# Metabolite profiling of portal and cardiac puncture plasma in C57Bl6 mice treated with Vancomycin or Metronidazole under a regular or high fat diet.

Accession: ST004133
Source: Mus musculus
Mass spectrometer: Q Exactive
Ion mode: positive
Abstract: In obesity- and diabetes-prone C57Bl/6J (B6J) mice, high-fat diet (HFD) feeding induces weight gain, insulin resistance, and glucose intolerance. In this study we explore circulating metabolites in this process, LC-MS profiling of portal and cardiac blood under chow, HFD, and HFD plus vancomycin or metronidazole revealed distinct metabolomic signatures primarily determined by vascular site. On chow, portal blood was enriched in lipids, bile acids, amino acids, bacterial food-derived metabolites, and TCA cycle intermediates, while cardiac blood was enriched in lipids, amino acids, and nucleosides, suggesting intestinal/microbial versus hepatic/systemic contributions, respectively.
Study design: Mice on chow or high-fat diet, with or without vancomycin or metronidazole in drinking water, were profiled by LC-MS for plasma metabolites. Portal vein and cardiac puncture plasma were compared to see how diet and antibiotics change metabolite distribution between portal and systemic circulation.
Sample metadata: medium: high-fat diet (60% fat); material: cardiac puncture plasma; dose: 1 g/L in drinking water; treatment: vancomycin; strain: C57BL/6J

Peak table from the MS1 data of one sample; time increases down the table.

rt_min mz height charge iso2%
1.65 353.136 2.6e5 - -
1.65 269.245 2.4e5 - -
1.65 504.278 2.3e5 - -
1.65 446.235 2.0e5 - -
1.65 461.361 1.9e5 - -
1.65 156.137 1.8e5 - -
1.65 531.405 2.4e6 1 -
1.65 164.033 4.5e5 - -
1.65 297.240 3.3e5 - -
1.65 269.097 3.2e5 - -
1.66 676.420 7.6e5 1 -
1.66 199.168 5.4e5 1 -
1.66 442.168 4.7e5 1 -
1.66 330.261 4.6e5 - -
1.66 149.059 3.7e5 - -
1.66 604.402 3.3e5 1 -
1.66 358.292 3.1e5 1 -
1.66 373.256 3.0e5 - -
1.66 576.371 2.5e5 1 -
1.66 443.309 2.5e5 - -
1.66 590.421 2.2e5 - -
1.66 519.402 2.1e5 - -
1.66 419.240 2.0e5 - -
1.66 312.324 1.8e5 - -
1.66 303.229 1.1e6 1 -
1.66 662.406 8.9e5 1 7
1.66 223.168 8.4e5 1 -
1.66 446.308 6.7e5 1 -
1.66 264.052 5.0e5 - -
1.66 184.096 4.9e5 - -
1.66 504.350 4.7e5 1 -
1.66 590.386 3.1e5 1 -
1.66 225.183 2.8e5 - -
1.66 359.240 2.6e5 - -
1.66 476.354 2.6e5 - -
1.66 376.266 2.4e5 - -
1.66 521.417 2.2e5 1 -
1.66 207.173 2.2e5 - -
1.66 315.120 1.9e5 - -
1.66 473.308 1.4e6 1 -
1.66 263.126 6.6e5 - -
1.66 578.255 5.4e5 1 -
1.66 648.390 4.8e5 1 -
1.66 249.110 4.8e5 - -
1.66 487.323 2.4e5 - -
1.66 251.199 2.4e5 - -
1.66 436.339 2.2e5 - -
1.66 559.380 2.1e5 1 -
1.67 221.152 7.1e5 1 -
1.67 455.297 4.2e5 1 -
1.67 385.343 3.8e5 1 -
1.67 614.239 3.2e5 1 -
1.67 460.296 3.0e5 - -
1.67 734.270 2.6e5 1 -
1.67 165.090 2.5e5 - -
1.67 495.290 2.0e5 - -
1.68 446.251 3.9e5 - -
1.68 285.092 3.0e5 - -
1.68 223.987 6.8e5 - -
1.68 120.088 4.9e5 - -
1.68 161.131 4.4e5 - -
1.68 135.116 3.6e5 - -
1.68 481.274 2.8e5 - -
1.68 175.147 2.7e5 - -
1.68 147.116 2.4e5 - -
1.68 121.100 2.4e5 - -
1.69 490.334 2.5e6 1 5
1.69 476.319 2.3e6 1 5
1.69 553.331 1.8e6 1 8
1.69 459.292 1.7e6 - -
1.69 576.406 1.2e6 1 10
1.69 502.240 9.7e5 - -
1.69 666.613 8.9e5 1 13
1.69 562.391 8.7e5 1 -
1.69 441.281 4.2e5 1 -
1.69 634.374 4.1e5 1 -
1.69 243.209 2.8e5 - -
1.69 474.282 1.8e5 - -
1.69 467.258 2.9e6 1 6
1.69 355.261 2.3e5 - -
1.69 545.365 2.1e5 - -
1.70 391.282 1.4e6 1 -
1.70 502.334 2.3e5 - -
1.70 373.271 6.9e5 1 -
1.70 394.223 3.8e5 - -
1.70 396.238 3.8e5 - -
1.70 539.316 3.2e5 - -
1.70 523.239 2.2e5 - -
1.71 513.339 1.7e6 1 -
1.71 180.101 2.8e5 - -
1.71 353.245 2.1e6 1 -
1.71 413.250 1.2e6 1 -
1.71 313.319 9.6e5 1 -
1.71 120.088 7.8e5 - -
1.71 449.146 6.9e5 - -
1.71 453.243 5.7e5 1 -
1.71 620.358 5.4e5 1 -
1.71 413.214 3.9e5 - -
1.71 475.306 2.3e5 - -
1.71 429.271 2.2e5 - -
1.71 325.250 2.0e5 - -
1.71 348.235 3.2e5 - -
1.71 299.147 1.9e5 - -
1.72 534.360 2.8e6 1 -
1.72 334.220 1.0e6 1 -
1.72 517.334 7.9e5 - -
1.72 646.535 6.5e5 1 -
1.72 499.323 6.0e5 1 -
1.72 418.276 3.1e5 - -
1.72 478.201 2.7e5 - -
1.72 606.344 2.1e5 1 -
1.72 525.300 2.7e6 1 6
1.72 503.318 2.4e6 1 -
1.72 203.090 2.2e6 1 -
1.72 399.235 2.1e6 1 -
1.72 439.227 1.6e6 1 -
1.72 317.193 1.1e6 1 -
1.72 474.303 9.2e5 - -
1.72 488.318 8.8e5 1 -
1.72 671.266 7.9e5 - -
1.72 415.179 7.6e5 1 -
1.72 448.323 6.7e5 1 -
1.72 458.271 6.5e5 1 -
1.72 465.242 5.5e5 - -
1.72 362.251 4.6e5 - -
1.72 398.201 3.6e5 - -
1.72 147.064 3.1e5 - -
1.72 404.261 2.4e5 - -
1.72 391.271 2.0e5 - -
1.72 450.149 1.9e5 - -
1.73 294.152 1.7e6 1 -
1.73 157.049 1.6e6 1 -
1.73 431.297 8.3e5 1 -
1.73 345.224 5.8e5 - -
1.73 522.235 5.7e5 - -
1.73 274.199 4.6e5 - -
1.73 374.251 2.4e5 - -
1.73 385.219 1.4e6 1 -
1.73 417.281 1.1e6 - -
1.73 219.194 3.9e5 - -
1.73 518.329 3.4e5 - -
1.73 393.283 2.8e5 - -
1.73 524.245 1.8e5 - -
1.74 285.288 2.4e6 1 -
1.74 489.303 2.0e6 1 -
1.74 471.292 1.9e6 1 -
1.74 648.623 1.2e6 1 -
1.74 425.211 1.1e6 1 -
1.74 511.285 9.3e5 1 -
1.74 302.230 8.0e5 - -
1.74 418.218 7.4e5 - -
1.74 306.189 7.2e5 - -
1.74 650.639 6.0e5 1 -
1.74 388.157 5.6e5 - -
1.74 103.800 5.2e5 - -
1.74 430.240 5.1e5 1 -
1.74 437.211 4.5e5 - -
1.74 657.250 4.2e5 - -
1.74 636.624 4.2e5 1 -
1.74 399.270 3.8e5 - -
1.74 451.227 3.5e5 - -
1.74 672.269 2.9e5 - -
1.74 502.261 2.2e5 - -
1.74 687.295 2.1e5 - -
1.74 388.266 2.0e5 - -
1.74 466.246 1.9e5 - -
1.74 287.219 1.8e5 - -
1.74 475.287 3.1e6 1 -
1.74 497.269 1.3e6 1 -
1.74 317.230 1.1e6 1 -
1.74 371.204 7.9e5 1 -
1.74 313.235 5.9e5 - -
1.74 620.592 4.2e5 1 -
1.74 129.090 4.1e5 - -
1.74 331.245 4.1e5 - -
1.74 604.598 3.9e5 - -
1.74 183.148 3.4e5 - -
1.74 425.249 2.8e5 - -
1.74 655.270 2.8e5 - -
1.74 231.085 2.3e5 - -
1.74 646.607 2.3e5 - -
1.74 439.263 2.1e5 - -
1.74 83.060 1.9e5 - -
1.75 423.196 3.1e5 - -
1.75 238.178 2.5e5 - -
1.75 265.178 2.5e5 - -
1.75 273.215 2.2e5 - -
1.75 263.162 2.0e5 - -
1.75 267.170 2.9e6 1 -
1.75 457.276 2.8e6 1 -
1.75 392.225 2.7e6 1 -
1.75 360.235 1.8e6 1 -
1.75 256.189 1.4e6 - -
1.75 622.608 1.3e6 1 -
1.75 420.293 1.0e6 1 -
1.75 411.196 8.1e5 1 -
1.75 411.233 3.9e5 - -
1.75 630.612 3.5e5 1 -
1.75 634.608 2.4e5 - -
1.75 390.246 2.2e5 - -
1.75 659.265 2.2e5 - -
1.75 560.229 2.0e5 - -
1.75 656.275 1.9e5 - -
1.75 87.044 1.8e6 - -
1.75 222.169 1.8e6 1 -
1.75 375.198 1.4e6 1 -
1.75 299.219 9.2e5 - -
1.75 385.255 6.6e5 - -
1.75 174.148 5.2e5 - -
1.75 265.102 4.6e5 - -
1.75 211.108 4.6e5 - -
1.75 462.274 3.8e5 - -
1.75 415.226 3.7e5 - -
1.75 386.206 3.3e5 - -
1.75 397.181 3.1e5 - -
1.75 253.178 3.0e5 - -
1.75 217.142 3.0e5 - -
1.75 357.188 2.9e5 - -
1.75 320.204 2.6e5 - -
1.75 397.219 2.6e5 - -
1.75 272.184 2.5e5 - -
1.75 608.593 2.1e5 - -
1.75 98.984 2.1e5 - -
1.75 279.193 1.8e5 - -
1.76 406.277 1.2e6 1 -
1.76 156.137 1.0e6 - -
1.76 371.240 9.7e5 1 -
1.76 346.219 9.0e5 - -
1.76 195.137 3.8e5 - -
1.76 369.179 2.6e5 - -
1.76 288.215 2.3e5 - -
1.76 334.256 2.0e5 - -
1.76 159.064 2.0e5 - -
1.76 233.152 1.9e5 - -
1.76 343.126 1.9e5 - -
1.76 418.240 3.1e6 1 -
1.76 218.137 8.0e5 - -
1.76 279.111 5.7e5 - -
1.76 371.276 4.6e5 - -
1.76 325.197 4.2e5 - -
1.76 594.577 3.2e5 - -
1.76 315.131 3.1e5 - -
1.76 242.173 2.6e5 - -
1.76 256.116 2.3e5 - -
1.76 309.204 2.2e5 - -
1.76 605.602 1.8e5 - -
1.77 404.224 2.5e6 1 -
1.77 447.256 1.7e6 1 -
1.77 432.189 1.6e6 1 -
1.77 378.209 1.5e6 1 -
1.77 483.253 1.1e6 - -
1.77 361.183 8.6e5 - -
1.77 364.230 6.1e5 - -
1.77 357.224 6.0e5 - -
1.77 246.168 5.0e5 - -
1.77 203.127 4.4e5 - -
1.77 306.225 3.7e5 - -
1.77 347.204 2.9e5 - -
1.77 297.203 2.5e5 - -
1.77 236.111 2.0e5 - -
1.77 469.238 1.1e6 1 -
1.77 332.204 6.7e5 - -
1.77 392.261 6.6e5 - -
1.77 273.204 6.4e5 - -
1.77 357.261 6.2e5 - -
1.77 251.162 4.7e5 - -
1.77 327.214 4.7e5 - -
1.77 115.075 4.6e5 - -
1.77 375.271 4.2e5 - -
1.77 631.234 4.1e5 - -
1.77 307.188 2.0e5 - -
1.77 284.183 2.0e5 - -
1.77 625.260 1.9e5 - -
1.78 415.231 1.7e6 1 -
1.78 390.208 1.1e6 1 -
1.78 641.255 9.2e5 1 -
1.78 228.158 7.5e5 - -
1.78 350.214 7.2e5 - -
1.78 375.235 5.3e5 - -
1.78 304.173 4.6e5 - -
1.78 295.188 4.1e5 - -
1.78 210.148 3.5e5 - -
1.78 476.283 3.2e5 - -
1.78 341.229 3.2e5 - -
1.78 255.194 3.0e5 - -
1.78 101.059 2.9e5 - -
1.78 268.152 2.7e5 - -
1.78 124.111 1.9e5 - -
1.78 293.172 1.9e5 - -
1.78 395.165 1.9e5 - -
1.78 152.106 1.9e5 - -
1.78 276.215 1.2e6 - -
1.78 329.147 5.4e5 - -
1.78 364.193 4.8e5 - -
1.78 301.162 3.8e5 - -
1.78 666.634 3.6e5 - -
1.78 508.204 3.4e5 - -
1.78 249.147 3.3e5 - -
1.78 139.111 3.2e5 - -
1.78 333.188 2.8e5 - -
1.78 210.111 2.0e5 - -
1.79 241.178 1.9e6 1 -
1.79 387.199 1.2e6 - -
1.79 221.116 7.5e5 - -
1.79 311.181 6.9e5 - -
1.79 347.167 3.5e5 - -
1.79 251.126 3.5e5 - -
1.79 409.180 3.0e5 - -
1.79 269.209 2.4e5 - -
1.79 627.239 1.9e5 - -
1.79 654.633 1.8e5 - -
1.79 125.095 3.0e6 1 -
1.79 97.101 7.5e5 - -
1.79 455.222 7.3e5 1 -
1.79 329.193 6.9e5 - -
1.79 225.147 6.4e5 - -
1.79 232.153 4.9e5 - -
1.79 318.188 4.8e5 - -
1.79 406.313 4.7e5 - -
1.79 207.137 4.6e5 - -
1.79 378.246 4.6e5 - -
1.79 640.618 3.1e5 - -
1.79 359.240 2.7e5 - -
1.79 436.251 2.4e6 1 -
1.79 538.516 8.7e5 1 -
1.79 419.224 7.9e5 - -
1.79 320.240 7.1e5 - -
1.79 376.193 5.4e5 - -
1.79 313.139 4.7e5 - -
1.79 336.199 2.6e5 - -
1.79 423.238 2.6e5 - -
1.80 239.162 1.9e6 1 -
1.80 401.214 1.8e6 1 -
1.80 383.237 1.4e6 1 -
1.80 120.088 9.1e5 - -
1.80 133.064 6.3e5 - -
1.80 453.164 6.2e5 - -
1.80 221.152 6.1e5 - -
1.80 107.085 6.0e5 - -
1.80 366.370 4.6e5 - -
1.80 143.106 4.4e5 - -
1.80 520.505 3.6e5 - -
1.80 370.104 2.9e5 - -
1.80 388.202 2.6e5 - -
1.80 711.364 2.5e5 - -
1.80 219.100 2.2e5 - -
1.80 223.131 2.4e6 1 -
1.80 269.126 1.4e6 1 -
1.80 254.137 7.4e5 - -
1.80 441.206 6.8e5 - -
1.80 181.121 3.8e5 - -
1.80 357.141 2.6e5 - -
1.80 289.271 2.5e5 - -
1.80 347.157 2.4e5 - -
1.80 226.106 2.2e5 - -
1.80 612.248 2.2e5 - -
1.80 389.167 2.2e5 - -
1.80 421.229 2.1e5 - -
1.80 300.178 2.0e5 - -
1.80 302.193 2.0e5 - -
1.81 295.115 1.3e6 1 -
1.81 256.152 9.9e5 - -
1.81 146.059 5.4e5 - -
1.81 375.152 4.0e5 - -
1.81 175.095 3.9e5 - -
1.81 405.208 3.2e5 - -
1.81 83.616 2.8e5 - -
1.81 218.116 2.6e5 - -
1.81 181.085 2.2e5 - -
1.81 347.240 1.8e6 - -
1.81 422.235 1.4e6 - -
1.81 397.198 1.4e6 - -
1.81 239.126 1.3e6 1 -
1.81 157.085 9.1e5 - -
1.81 111.019 4.2e5 - -
1.81 136.021 3.5e5 - -
1.81 279.120 3.4e5 - -
1.81 322.183 3.3e5 - -
1.81 307.188 2.1e5 - -
1.82 285.092 1.3e6 1 -
1.82 283.150 9.8e5 - -
1.82 227.163 8.6e5 - -
1.82 340.355 5.1e5 - -
1.82 270.168 4.8e5 - -
1.82 272.220 4.5e5 1 -
1.82 265.141 4.1e5 - -
1.82 369.222 3.6e5 - -
1.82 275.256 3.2e5 - -
1.82 262.199 2.8e5 - -
1.82 237.183 2.8e5 - -
1.82 298.134 2.4e5 - -
1.82 640.001 2.1e5 - -
1.82 108.057 1.9e5 - -
1.82 278.194 1.1e6 - -
1.82 163.074 9.1e5 - -
1.82 209.171 4.1e5 - -
1.82 199.192 3.1e5 - -
1.82 144.981 2.9e5 - -
1.82 83.085 2.5e5 - -
1.82 292.282 2.1e5 - -
